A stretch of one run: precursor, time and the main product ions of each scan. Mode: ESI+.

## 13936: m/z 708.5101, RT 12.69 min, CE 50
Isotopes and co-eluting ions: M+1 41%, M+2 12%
89.3969	45
104.6210	44
207.1236	40
495.2633	100
551.3229	74

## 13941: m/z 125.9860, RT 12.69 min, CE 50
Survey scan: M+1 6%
50.0667	30
60.9642	35
84.9599	55
108.0448	100

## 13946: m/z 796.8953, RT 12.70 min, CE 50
1059.7179	84
2109.8091	100
3810.7712	94

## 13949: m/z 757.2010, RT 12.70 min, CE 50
400.1136	87
405.9434	88
430.5175	85
464.6246	92
513.6350	88
578.0389	91
578.6467	100
619.8849	84
654.7866	84
708.9405	90

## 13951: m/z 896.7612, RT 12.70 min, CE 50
110.0714	100
120.0811	42
224.6264	23
244.5777	25
562.5929	28

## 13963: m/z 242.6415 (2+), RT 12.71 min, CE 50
119.0423	57
198.3630	68
228.4312	100
336.2650	63

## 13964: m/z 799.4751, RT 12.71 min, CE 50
84.0812	44
86.0967	43
110.0711	100
120.0807	38
140.1530	33
273.3092	42

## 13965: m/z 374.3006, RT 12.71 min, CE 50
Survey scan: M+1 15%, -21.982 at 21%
53.8232	85
64.6191	96
84.8734	88
85.7379	83
108.8067	100
143.5252	96

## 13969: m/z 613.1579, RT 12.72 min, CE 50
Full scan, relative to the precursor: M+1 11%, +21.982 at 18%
65.4196	85
147.4277	100
350.9207	94
530.1161	93

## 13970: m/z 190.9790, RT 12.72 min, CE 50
67.8559	89
142.5315	92
149.5373	100
187.2384	95

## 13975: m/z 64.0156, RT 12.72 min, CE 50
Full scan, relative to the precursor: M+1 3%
40.3912	91
49.9229	92
51.1812	100

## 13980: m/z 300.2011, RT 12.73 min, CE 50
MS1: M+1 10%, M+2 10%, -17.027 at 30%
58.0029	80
75.9183	79
80.1182	77
101.3128	81
190.7025	80
218.3682	83
263.0379	100

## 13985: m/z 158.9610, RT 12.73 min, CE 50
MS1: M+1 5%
41.8315	85
66.6282	91
81.6524	89
94.1059	91
118.4429	89
157.2627	100

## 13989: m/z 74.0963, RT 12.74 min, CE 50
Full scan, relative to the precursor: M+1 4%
46.0651	11
74.0964	100

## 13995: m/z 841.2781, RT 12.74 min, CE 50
572.1133	100

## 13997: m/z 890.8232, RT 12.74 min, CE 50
414.7314	67
467.1859	87
637.3394	87
654.3721	100
878.0076	98

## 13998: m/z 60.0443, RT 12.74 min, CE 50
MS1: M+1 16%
42.0338	2
43.0178	34
60.0443	100

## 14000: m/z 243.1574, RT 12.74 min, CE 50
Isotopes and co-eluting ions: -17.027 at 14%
51.6347	52
52.6265	52
54.1645	56
55.8201	64
70.0650	65
84.0809	100
131.3624	57
149.7617	52
180.5612	63
228.4297	84

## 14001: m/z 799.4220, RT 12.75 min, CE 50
84.0807	45
86.0964	50
110.0714	100
324.7290	29
350.1582	27

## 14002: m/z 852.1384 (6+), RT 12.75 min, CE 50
461.6243	74
2160.0742	91
2760.1108	100

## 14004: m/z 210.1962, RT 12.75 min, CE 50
58.4105	85
131.0328	85
131.6214	99
151.0378	100

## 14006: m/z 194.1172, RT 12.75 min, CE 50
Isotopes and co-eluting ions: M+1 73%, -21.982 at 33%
58.0652	24
107.0491	23
135.0442	100
176.0690	10
194.1171	68

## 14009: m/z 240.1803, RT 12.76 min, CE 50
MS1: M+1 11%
61.8244	100
62.5507	94
74.9829	85
155.0246	86

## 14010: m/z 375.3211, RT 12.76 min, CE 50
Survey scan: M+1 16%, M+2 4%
125.7115	94
133.8643	92
135.5325	89
140.9692	100
152.1622	99

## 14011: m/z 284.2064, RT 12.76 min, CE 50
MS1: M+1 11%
73.7558	79
95.1499	85
169.8752	82
171.2586	100
186.1184	80
241.3634	89

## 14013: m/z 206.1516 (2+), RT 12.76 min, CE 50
58.0650	27
61.2175	22
83.0813	24
94.3641	24
141.2047	23
175.6490	27
206.1523	100
209.4041	21

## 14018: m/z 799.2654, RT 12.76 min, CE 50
86.0965	50
110.0716	100
130.3515	40
264.3507	37
294.4603	36
444.5752	34

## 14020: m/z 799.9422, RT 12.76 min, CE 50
84.0802	97
110.0716	100
240.9782	70
314.7391	64
638.1314	78

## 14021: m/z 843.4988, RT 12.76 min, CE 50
110.0716	100
155.0737	36
239.1377	35
262.8753	39
452.0052	38

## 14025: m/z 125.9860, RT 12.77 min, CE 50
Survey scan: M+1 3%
45.0145	25
84.9597	46
108.0448	100

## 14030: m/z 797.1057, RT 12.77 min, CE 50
546.1412	100

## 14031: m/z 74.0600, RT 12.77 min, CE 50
46.0651	100
74.0600	6

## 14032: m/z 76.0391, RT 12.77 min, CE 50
50.8484	82
54.9591	79
65.5462	79
66.1207	100

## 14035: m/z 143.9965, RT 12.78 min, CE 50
72.0809	100
103.0901	22
115.9461	23

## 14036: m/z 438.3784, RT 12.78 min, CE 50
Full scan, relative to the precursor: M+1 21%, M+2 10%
56.2104	93
61.4864	87
79.5045	90
136.8510	98
177.9456	94
349.5262	100

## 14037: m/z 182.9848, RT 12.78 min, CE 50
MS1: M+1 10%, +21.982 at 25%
65.0244	81
86.0138	84
106.1240	78
113.9636	100

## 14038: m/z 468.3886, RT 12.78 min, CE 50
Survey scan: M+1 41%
56.9216	97
163.0035	100
169.0673	88
237.2313	100
465.4175	96

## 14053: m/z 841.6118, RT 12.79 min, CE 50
504.6797	94
571.3226	100
718.8879	89

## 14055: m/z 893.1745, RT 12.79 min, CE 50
110.0713	100
129.1026	28
194.0654	22
292.8918	22
469.7395	21

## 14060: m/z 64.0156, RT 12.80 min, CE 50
41.7531	96
49.6053	100

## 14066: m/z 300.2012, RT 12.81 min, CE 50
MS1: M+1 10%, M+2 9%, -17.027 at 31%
94.5534	100
113.4374	92
125.7387	98
133.8181	81

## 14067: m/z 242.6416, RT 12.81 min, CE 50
69.9810	100
103.2965	95

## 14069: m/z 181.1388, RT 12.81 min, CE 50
52.0614	31
69.6162	33
74.0787	100
166.6351	38

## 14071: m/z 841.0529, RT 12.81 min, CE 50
596.5341	100

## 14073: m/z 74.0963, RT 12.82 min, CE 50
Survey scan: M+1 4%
46.0651	11
74.0964	100

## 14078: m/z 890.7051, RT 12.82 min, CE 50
536.2293	84
668.9597	100
767.4761	91
878.4704	93

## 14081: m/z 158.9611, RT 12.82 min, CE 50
43.8315	64
51.0596	70
63.1316	55
72.0807	91
90.5924	64
100.4915	61
131.1181	100

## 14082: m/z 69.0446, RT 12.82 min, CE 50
69.0446	100

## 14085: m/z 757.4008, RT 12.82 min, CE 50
84.0807	79
86.0965	40
110.0713	100
120.0808	45
131.1251	30
198.2294	30

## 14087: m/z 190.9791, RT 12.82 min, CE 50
49.9950	81
94.2548	81
174.3804	100

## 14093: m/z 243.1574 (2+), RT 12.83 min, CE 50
53.9080	53
56.7903	60
69.0789	64
84.0444	100
84.0810	86
210.1626	55

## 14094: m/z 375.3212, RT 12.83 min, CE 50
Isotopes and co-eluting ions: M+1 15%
68.7654	88
71.6019	100
105.7801	84
114.3864	75
117.2556	80

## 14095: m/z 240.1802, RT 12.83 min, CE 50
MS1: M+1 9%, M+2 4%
51.4340	93
57.7802	95
63.0175	100
153.0782	78
191.0093	79
228.4281	94
229.5226	85

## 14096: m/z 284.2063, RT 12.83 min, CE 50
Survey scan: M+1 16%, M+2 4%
50.8637	81
70.4317	92
74.3269	100

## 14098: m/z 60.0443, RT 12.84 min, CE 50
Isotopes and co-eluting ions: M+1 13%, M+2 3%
42.0338	2
43.0178	34
60.0443	100

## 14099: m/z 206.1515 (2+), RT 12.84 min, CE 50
53.9325	51
81.0686	57
84.0809	61
94.5911	53
134.1291	46
206.1525	100
260.0385	47
266.6972	54

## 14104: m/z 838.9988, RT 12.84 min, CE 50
118.2899	93
140.4685	92
151.0366	100
166.5497	95

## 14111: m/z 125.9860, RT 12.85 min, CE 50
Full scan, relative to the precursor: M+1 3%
41.9845	27
84.9599	27
108.0447	100

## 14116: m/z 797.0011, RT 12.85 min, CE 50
4201.1284	90
4887.1460	92
4930.8696	97
5159.8491	100

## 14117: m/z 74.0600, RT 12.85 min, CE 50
46.0651	100
74.0603	8

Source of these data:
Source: Homo sapiens (uninfected)
MS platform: Thermo Orbitrap Exploris 240
Sample: health: uninfected; material: red blood cells; dose: 41 µM; time: 8 h; chromatography: HILIC; Atlantis Premier BEH Z-HILIC (100 x 2.1mm, 1.7um)
Dataset: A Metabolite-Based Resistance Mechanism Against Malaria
